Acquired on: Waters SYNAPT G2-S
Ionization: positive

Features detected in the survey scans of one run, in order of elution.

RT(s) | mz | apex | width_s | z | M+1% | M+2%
844 | 229.882 | 2.4e2 | 47 | - | - | -
844 | 409.766 | 1.7e2 | 28 | - | - | -
847 | 386.838 | 3.4e2 | 36 | - | - | -
847 | 179.938 | 3.2e2 | 31 | - | - | -
847 | 260.860 | 3.2e2 | 39 | - | - | -
847 | 368.830 | 2.0e2 | 44 | - | - | -
847 | 205.913 | 1.9e2 | 43 | - | - | -
847 | 261.908 | 1.6e2 | 39 | - | - | -
847 | 412.800 | 1.5e2 | 36 | - | - | -
852 | 325.866 | 3.7e2 | 28 | - | - | -
852 | 189.946 | 3.5e2 | 67 | - | - | -
852 | 482.753 | 3.3e2 | 24 | - | - | -
852 | 238.939 | 2.8e2 | 36 | - | - | -
852 | 207.933 | 2.2e2 | 28 | - | - | -
858 | 348.883 | 2.3e2 | 24 | - | - | -
858 | 216.942 | 2.2e2 | 20 | - | - | -
858 | 234.920 | 2.0e2 | 28 | - | - | -
858 | 365.829 | 1.9e2 | 44 | - | - | -
858 | 331.843 | 1.9e2 | 31 | - | - | -
858 | 207.879 | 1.4e2 | 20 | - | - | -
863 | 301.077 | 5.9e2 | 36 | - | - | -
863 | 247.885 | 5.5e2 | 39 | - | - | -
863 | 322.890 | 3.0e2 | 47 | - | - | -
863 | 224.910 | 2.0e2 | 20 | - | - | -
863 | 386.832 | 1.9e2 | 28 | - | - | -
866 | 361.820 | 2.4e2 | 51 | - | - | -
866 | 152.925 | 2.1e2 | 40 | - | - | -
866 | 157.897 | 1.7e2 | 28 | - | - | -
866 | 225.890 | 1.6e2 | 20 | - | - | -
866 | 284.927 | 1.5e2 | 32 | - | - | -
871 | 264.933 | 2.5e2 | 47 | - | - | -
871 | 170.930 | 1.5e2 | 28 | - | - | -
875 | 171.151 | 4.6e2 | 28 | - | - | -
875 | 217.105 | 2.1e2 | 39 | - | - | -
875 | 229.157 | 1.7e2 | 23 | - | - | -
875 | 177.948 | 1.5e2 | 21 | - | - | -
879 | 219.935 | 2.5e2 | 31 | - | - | -
